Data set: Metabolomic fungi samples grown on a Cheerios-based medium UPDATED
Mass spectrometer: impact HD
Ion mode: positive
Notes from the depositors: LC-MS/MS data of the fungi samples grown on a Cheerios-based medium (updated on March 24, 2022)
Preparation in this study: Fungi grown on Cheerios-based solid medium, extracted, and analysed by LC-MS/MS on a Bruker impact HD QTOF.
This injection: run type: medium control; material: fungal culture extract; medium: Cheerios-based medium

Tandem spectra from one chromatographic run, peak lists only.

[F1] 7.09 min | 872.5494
#Product m/z, abundance
123.0409, 4
137.0567, 2
181.0817, 3
195.1000, 2
197.0753, 2
209.0790, 2
211.0962, 2
267.1257, 2
295.1520, 2
317.1784, 2
326.1732, 4
344.1848, 5
354.1665, 2
372.1821, 5
390.1926, 4
605.3997, 8
700.4120, 2
791.4936, 2
812.5291, 9
813.5586, 7
814.5569, 3
872.5503, 100

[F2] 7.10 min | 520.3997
#Product m/z, abundance
123.0414, 21
137.0567, 13
149.0970, 12
161.0589, 15
163.0749, 11
191.1042, 21
193.0866, 12
195.1006, 11
197.0782, 13
209.0802, 11
221.1145, 14
225.0723, 14
232.1306, 13
237.1108, 15
250.1436, 100
251.1504, 21
278.1393, 19
296.1472, 19
408.2767, 14
517.3719, 55
518.3778, 41
520.3981, 24

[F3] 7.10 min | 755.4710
#Product m/z, abundance
123.0408, 7
137.0571, 3
179.0661, 3
181.0845, 4
193.0834, 3
195.0971, 4
197.0786, 5
209.0788, 7
223.0965, 4
237.1095, 3
255.1193, 3
267.1212, 2
311.1483, 3
323.1438, 3
381.1871, 5
385.1844, 2
397.1832, 5
423.2343, 2
427.2245, 3
699.4089, 5
753.4538, 3
755.4688, 100

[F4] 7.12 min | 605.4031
#Product m/z, abundance
123.0405, 4
151.0757, 2
161.0576, 3
179.0695, 6
181.0829, 3
197.0795, 4
207.0649, 14
208.0681, 3
225.0756, 44
226.0770, 5
281.1376, 6
321.1291, 3
329.1581, 3
433.2566, 12
434.2591, 3
490.3124, 10
493.2773, 10
545.3829, 26
546.3856, 8
602.4398, 37
603.4430, 24
605.4034, 100

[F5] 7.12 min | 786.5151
#Product m/z, abundance
123.0414, 2
137.0566, 2
181.0834, 2
195.1004, 1
209.0774, 1
255.1198, 1
282.1483, 2
300.1599, 4
318.1694, 6
328.1541, 2
346.1653, 15
347.1667, 2
364.1762, 5
420.2362, 1
614.3672, 4
666.4666, 2
674.3829, 2
726.4931, 16
727.4997, 7
728.5148, 2
735.4323, 3
786.5140, 100

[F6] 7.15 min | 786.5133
#Product m/z, abundance
123.0410, 6
137.0573, 4
195.0979, 3
209.0777, 4
223.0952, 3
269.0797, 8
300.1607, 5
318.1685, 4
343.1539, 4
346.1659, 15
347.1693, 4
364.1752, 4
417.2263, 6
445.2220, 5
491.2984, 4
519.2968, 4
614.3661, 4
674.3889, 3
726.4917, 15
727.5070, 10
735.4265, 13
786.5127, 100

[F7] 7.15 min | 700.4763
#Product m/z, abundance
123.0410, 4
137.0560, 2
181.0825, 2
195.0990, 3
209.0767, 2
246.1461, 2
255.1202, 2
256.1325, 3
274.1442, 5
292.1564, 3
302.1389, 5
320.1490, 26
321.1494, 5
397.1819, 2
416.2043, 2
528.3287, 7
529.3339, 2
588.3488, 6
589.3537, 2
640.4540, 16
641.4586, 6
700.4758, 100

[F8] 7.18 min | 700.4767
#Product m/z, abundance
123.0410, 4
137.0572, 2
197.0798, 2
228.1367, 2
246.1467, 2
256.1334, 4
274.1444, 5
292.1538, 2
302.1384, 3
320.1488, 16
321.1496, 2
341.1579, 2
385.1848, 2
416.2020, 2
528.3290, 9
529.3338, 2
584.3936, 2
588.3511, 8
589.3550, 3
640.4535, 17
641.4582, 7
700.4759, 100

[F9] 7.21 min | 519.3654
#Product m/z, abundance
123.0406, 8
123.0781, 3
137.0558, 4
181.0835, 4
183.0640, 3
197.0778, 6
209.0771, 3
237.1098, 3
255.1190, 5
265.1021, 2
277.1062, 2
279.1184, 2
293.1375, 2
295.1128, 3
307.1530, 3
407.2404, 28
408.2437, 6
459.4220, 2
516.4470, 3
517.3751, 31
517.4572, 7
519.3665, 100

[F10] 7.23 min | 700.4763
#Product m/z, abundance
123.0404, 28
137.0564, 20
181.0836, 19
195.0979, 16
197.0776, 22
209.0779, 20
221.1161, 11
223.0927, 13
253.1059, 11
255.1221, 17
267.1194, 12
295.1519, 11
320.1452, 12
329.1542, 14
341.1563, 20
381.1872, 12
385.1848, 16
387.1961, 11
397.1880, 11
588.3533, 12
640.4559, 15
700.4761, 100

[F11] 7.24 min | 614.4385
#Product m/z, abundance
123.0404, 5
137.0564, 5
177.0883, 3
181.0820, 7
193.0827, 2
195.0984, 3
197.0786, 4
209.0781, 3
223.0947, 3
237.1071, 4
255.1205, 4
281.1389, 3
295.1496, 4
311.1457, 2
313.1623, 4
325.1626, 3
329.1533, 4
341.1554, 3
390.1874, 9
502.3144, 25
503.3178, 10
614.4380, 100

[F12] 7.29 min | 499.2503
#Product m/z, abundance
121.0617, 28
123.0403, 100
137.0571, 55
165.0874, 25
177.0860, 25
179.1069, 28
181.0837, 75
183.0598, 31
193.0820, 40
195.0984, 56
197.0769, 43
209.0763, 51
237.1105, 78
239.0877, 34
239.1240, 31
251.1263, 43
253.1048, 31
253.1399, 27
255.1181, 80
267.1199, 30
295.1526, 36
497.2788, 31

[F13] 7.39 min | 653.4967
#Product m/z, abundance
123.0417, 12
137.0571, 10
179.0663, 6
181.0834, 8
193.0818, 7
209.0795, 10
223.0907, 4
237.1100, 9
253.1037, 4
253.1393, 4
255.1207, 6
267.1223, 4
279.1195, 6
295.1550, 8
311.1475, 5
313.1605, 7
325.1612, 5
329.1624, 6
341.1583, 6
369.1852, 4
650.4540, 5
653.4962, 100

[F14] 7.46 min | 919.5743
#Product m/z, abundance
123.0413, 1
137.0572, 1
181.0831, 1
195.0978, 1
197.0783, 1
221.1141, 1
223.0940, 1
237.1074, 1
255.1172, 1
267.1182, 1
295.1516, 1
307.1520, 1
311.1556, 1
455.2259, 1
461.2332, 1
856.5815, 1
857.6070, 1
863.5125, 3
864.5264, 1
916.6154, 3
917.6130, 2
919.5743, 100

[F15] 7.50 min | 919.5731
#Product m/z, abundance
123.0405, 1
137.0583, 1
181.0837, 2
193.0855, 1
195.0987, 1
196.1032, 1
197.0782, 1
211.0933, 1
237.1089, 1
279.1536, 1
329.1599, 1
353.1538, 1
427.1944, 1
471.2211, 1
501.2731, 1
856.5833, 1
863.5191, 2
864.5164, 1
915.6017, 2
916.6100, 5
917.6187, 5
919.5721, 100

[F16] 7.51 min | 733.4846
#Product m/z, abundance
123.0404, 9
137.0571, 4
181.0826, 4
197.0776, 4
209.0769, 4
233.0813, 4
239.0876, 4
255.1184, 4
279.0855, 20
280.0883, 4
297.0927, 11
313.1612, 4
329.1541, 4
353.1534, 5
385.1854, 4
561.3351, 8
621.3589, 5
673.4644, 18
674.4662, 7
730.5211, 12
731.5237, 8
733.4839, 100

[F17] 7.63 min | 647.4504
#Product m/z, abundance
123.0399, 14
137.0576, 6
164.0803, 6
177.0888, 4
181.0825, 9
183.0621, 7
197.0779, 9
209.0790, 6
211.0944, 5
213.0752, 7
255.1216, 8
311.1476, 5
327.1822, 4
329.1555, 10
341.1593, 7
385.1829, 4
423.1990, 5
535.3245, 14
536.3254, 6
537.3364, 7
645.4529, 4
647.4498, 100

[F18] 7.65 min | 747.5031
#Product m/z, abundance
123.0422, 7
137.0567, 5
181.0832, 5
195.0987, 6
197.0784, 5
205.0863, 7
223.0970, 4
233.0789, 4
251.0910, 33
252.0953, 5
255.1204, 6
269.1032, 11
329.1555, 3
385.1859, 3
443.2259, 4
575.3542, 5
635.3760, 5
687.4822, 10
688.4941, 6
744.5402, 22
745.5447, 12
747.5040, 100

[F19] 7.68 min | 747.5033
#Product m/z, abundance
123.0403, 4
137.0580, 4
181.0830, 3
205.0864, 6
223.0951, 5
233.0814, 10
251.0913, 22
252.0960, 3
253.1036, 4
269.1017, 34
270.1080, 5
369.1887, 3
385.1831, 3
515.3336, 4
575.3561, 7
576.3577, 3
635.3794, 4
687.4823, 17
688.4841, 8
744.5397, 15
745.5432, 13
747.5033, 100

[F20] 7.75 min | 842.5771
#Product m/z, abundance
123.0411, 2
137.0565, 3
181.0847, 2
197.0800, 3
209.0796, 3
235.1333, 2
239.0905, 2
255.1204, 4
300.1531, 4
318.1710, 4
328.1504, 2
346.1642, 15
347.1681, 3
364.1764, 5
365.1868, 2
670.4295, 5
671.4280, 2
723.5367, 2
730.4515, 2
782.5521, 12
783.5632, 5
842.5762, 100

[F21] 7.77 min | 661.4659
#Product m/z, abundance
123.0404, 3
179.0699, 4
197.0803, 3
207.0644, 6
209.0780, 3
225.0754, 35
226.0788, 4
243.0828, 3
255.1187, 3
329.1570, 3
377.1948, 3
437.2172, 3
489.3205, 11
490.3220, 3
546.3765, 3
549.3409, 13
550.3417, 4
601.4435, 16
602.4460, 7
658.5031, 9
659.5025, 8
661.4657, 100

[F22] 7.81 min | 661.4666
#Product m/z, abundance
123.0404, 11
137.0584, 9
179.0706, 8
181.0840, 8
197.0784, 7
207.0638, 11
209.0770, 5
225.0754, 41
226.0812, 8
237.1103, 5
255.1222, 8
313.1638, 7
329.1590, 8
341.1577, 6
489.3177, 11
546.3796, 6
549.3454, 7
601.4484, 11
602.4497, 5
658.5027, 32
659.5095, 22
661.4670, 100

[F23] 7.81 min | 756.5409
#Product m/z, abundance
123.0422, 7
137.0583, 3
181.0837, 4
183.0628, 2
197.0777, 3
209.0785, 7
237.1089, 3
255.1208, 6
256.1336, 3
267.1216, 3
292.1550, 3
320.1484, 17
321.1511, 3
329.1546, 3
385.1869, 3
584.3943, 7
585.4001, 3
644.4131, 5
645.4116, 3
696.5168, 10
697.5201, 5
756.5403, 100

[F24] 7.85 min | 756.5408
#Product m/z, abundance
123.0410, 15
137.0577, 10
181.0837, 10
195.0990, 6
197.0766, 5
209.0783, 11
223.0934, 6
237.1096, 7
255.1183, 7
267.1204, 7
274.1426, 6
295.1536, 6
311.1465, 7
320.1458, 7
341.1573, 6
369.1900, 5
385.1832, 6
411.1958, 6
644.4173, 7
696.5169, 20
697.5227, 6
756.5409, 100

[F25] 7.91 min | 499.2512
#Product m/z, abundance
121.0609, 37
123.0409, 92
124.0471, 29
137.0572, 52
165.0531, 33
179.0671, 44
179.1034, 30
181.0837, 81
183.0632, 53
193.0813, 46
195.0987, 54
197.0786, 43
209.0770, 46
223.0945, 36
237.1114, 100
251.0919, 28
251.1227, 29
253.1009, 44
253.1420, 40
255.1194, 79
295.1489, 42
499.2562, 31

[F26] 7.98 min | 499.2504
#Product m/z, abundance
123.0414, 100
137.0560, 26
163.0726, 21
177.0867, 27
179.0682, 25
181.0817, 67
183.0621, 19
193.0836, 23
195.0987, 44
197.0784, 22
209.0790, 40
223.0945, 30
235.1291, 25
237.1090, 59
251.1268, 31
253.1419, 20
255.1208, 41
267.1198, 22
309.1649, 21
325.1627, 18
369.1911, 22
497.2583, 19

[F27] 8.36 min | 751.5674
#Product m/z, abundance
123.0416, 13
137.0563, 13
181.0843, 6
193.0813, 8
195.0961, 5
197.0762, 9
207.0962, 6
209.0788, 12
237.1073, 5
255.1205, 9
295.1519, 7
323.1416, 6
329.1570, 6
341.1566, 8
369.1841, 7
371.1695, 5
385.1824, 10
397.1855, 7
415.1921, 5
423.2350, 5
443.2255, 7
751.5655, 100

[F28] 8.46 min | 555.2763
#Product m/z, abundance
121.0608, 22
123.0410, 100
137.0562, 30
138.0635, 24
177.0876, 27
179.1027, 24
181.0824, 57
193.0836, 39
195.0978, 36
197.0769, 39
209.0782, 48
223.0921, 40
237.1104, 67
251.1240, 43
253.1028, 21
253.1391, 26
267.1186, 31
293.1367, 24
295.1535, 42
311.1463, 34
325.1603, 22
553.4787, 58

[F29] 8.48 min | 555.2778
#Product m/z, abundance
121.0616, 27
123.0400, 100
137.0561, 46
181.0827, 61
183.0600, 28
193.0847, 29
195.0990, 54
197.0780, 32
209.0791, 48
223.0944, 45
235.1318, 29
237.1080, 61
251.1260, 35
253.1045, 29
255.1176, 36
267.1226, 35
277.1400, 31
295.1502, 34
311.1453, 36
553.3022, 28
553.4781, 78
555.2854, 36

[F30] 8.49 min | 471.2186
#Product m/z, abundance
121.0608, 21
123.0409, 100
137.0560, 17
179.0641, 34
181.0844, 71
193.0821, 35
195.0994, 35
197.0801, 34
207.0985, 26
209.0768, 96
210.0815, 16
221.1141, 22
223.0943, 41
224.0998, 18
237.1058, 30
253.1411, 18
255.1195, 24
265.1058, 19
267.1181, 44
281.1332, 27
295.1479, 19
469.2463, 36

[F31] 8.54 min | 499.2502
#Product m/z, abundance
123.0405, 100
137.0554, 44
163.0699, 27
179.1034, 14
181.0837, 61
183.0602, 20
195.0987, 31
197.0784, 19
221.1149, 16
223.0930, 32
235.1315, 19
237.1092, 52
239.0876, 23
251.1238, 24
253.1031, 15
253.1378, 17
255.1211, 71
269.1354, 15
295.1532, 29
309.1673, 20
497.2336, 18
499.2464, 20

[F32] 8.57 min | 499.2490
#Product m/z, abundance
121.0617, 29
123.0401, 100
137.0565, 32
177.0860, 21
179.0662, 22
179.1015, 22
181.0818, 43
193.0810, 21
195.0959, 53
197.0755, 27
209.0764, 36
223.0927, 28
235.1310, 22
237.1094, 65
251.1246, 23
253.1039, 30
253.1408, 24
255.1201, 33
267.1181, 29
295.1514, 30
369.1851, 20
497.2668, 23

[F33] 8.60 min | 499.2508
#Product m/z, abundance
121.0617, 34
123.0401, 100
137.0571, 67
165.0531, 37
177.0883, 44
179.0694, 38
181.0828, 82
183.0619, 44
193.0822, 52
195.0976, 68
197.0773, 65
209.0782, 55
235.1318, 37
237.1082, 78
239.0902, 32
251.1268, 33
253.1038, 56
255.1219, 73
267.1215, 34
295.1522, 52
309.1676, 43
497.2396, 39

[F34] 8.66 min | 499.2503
#Product m/z, abundance
123.0405, 100
177.0866, 28
181.0819, 78
183.0614, 26
193.0874, 24
195.0961, 49
197.0776, 62
209.0775, 35
223.0914, 32
235.1305, 31
237.1082, 64
251.1228, 36
253.1044, 34
253.1373, 22
255.1199, 35
267.1198, 32
295.1514, 56
309.1675, 39
311.1462, 40
325.1619, 35
369.1931, 32
497.2641, 24

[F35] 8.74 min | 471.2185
#Product m/z, abundance
121.0602, 30
123.0405, 100
137.0560, 40
165.0521, 23
179.0680, 31
181.0819, 37
195.0979, 39
197.0772, 25
205.0828, 24
207.0999, 27
209.0780, 89
223.0916, 38
237.1104, 35
238.1120, 22
253.1024, 37
253.1422, 31
255.1213, 26
267.1179, 31
281.1349, 40
283.1142, 21
397.1710, 20
469.2395, 28

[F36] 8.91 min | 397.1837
#Product m/z, abundance
121.0622, 50
123.0421, 79
137.0590, 43
163.0719, 44
165.0491, 22
177.0929, 29
179.0679, 23
179.1027, 27
181.0798, 36
193.0837, 77
195.1005, 32
197.0787, 35
207.0983, 38
209.0783, 100
223.0946, 38
237.1096, 40
251.1282, 22
255.1189, 26
265.1037, 63
267.1175, 49
337.1691, 26
397.1877, 51

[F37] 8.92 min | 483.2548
#Product m/z, abundance
121.0634, 35
122.0957, 42
123.0401, 100
137.0555, 42
163.0697, 38
165.0526, 35
179.0666, 64
181.0841, 93
193.0811, 49
195.0971, 57
209.0773, 49
221.1123, 30
223.0939, 52
235.1297, 37
237.1087, 88
238.1133, 33
251.1283, 38
255.1221, 57
267.1199, 44
295.1494, 67
311.1462, 31
481.2381, 42

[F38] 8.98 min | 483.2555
#Product m/z, abundance
121.0608, 23
123.0413, 100
137.0565, 46
163.0722, 19
165.0530, 18
179.0652, 43
181.0838, 70
183.0601, 19
193.0818, 37
195.0990, 37
209.0778, 47
223.0960, 31
237.1110, 57
251.1225, 23
253.1418, 23
255.1175, 28
295.1506, 32
309.1687, 22
351.1756, 22
353.1956, 31
481.2632, 21
483.2532, 24

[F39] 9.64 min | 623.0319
#Product m/z, abundance
269.9335, 5
331.9510, 9
349.9543, 4
351.9628, 11
393.9706, 16
413.9778, 13
415.9699, 10
455.9859, 19
457.9896, 7
475.9938, 11
477.9886, 37
478.9801, 7
540.0067, 93
541.0102, 9
558.0162, 29
559.0291, 6
623.0336, 100

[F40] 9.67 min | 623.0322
#Product m/z, abundance
269.9348, 4
289.9451, 4
331.9559, 10
393.9700, 14
395.9665, 3
413.9749, 7
415.9751, 9
455.9877, 13
458.0006, 3
475.9972, 15
477.0046, 4
477.9920, 26
478.9940, 5
540.0051, 61
541.0029, 4
558.0161, 24
623.0327, 100

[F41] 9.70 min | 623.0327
#Product m/z, abundance
289.9415, 4
309.1628, 4
331.9547, 13
351.9583, 7
352.9489, 5
393.9680, 16
395.9680, 4
413.9760, 13
415.9695, 8
416.9555, 4
455.9873, 12
457.9807, 7
475.9972, 23
477.9912, 28
478.9971, 6
496.0022, 4
540.0042, 72
541.0103, 5
541.9965, 4
558.0135, 22
559.0087, 5
623.0322, 100

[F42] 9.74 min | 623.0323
#Product m/z, abundance
245.9366, 5
274.9300, 5
287.9459, 6
289.9453, 11
311.9464, 5
331.9515, 9
351.9607, 4
373.9655, 4
393.9714, 20
395.9648, 5
413.9723, 12
415.9764, 10
455.9865, 11
457.9846, 9
475.9927, 18
477.9881, 28
478.9919, 7
540.0065, 97
541.0038, 11
558.0178, 27
559.0309, 5
623.0331, 100

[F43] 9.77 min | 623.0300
#Product m/z, abundance
289.9440, 6
290.9218, 5
311.9449, 4
331.9494, 7
351.9626, 7
393.9677, 14
413.9769, 11
415.9734, 8
455.9876, 14
457.9861, 5
475.9915, 14
477.9889, 32
540.0065, 80
541.0013, 10
558.0146, 30
623.0306, 100
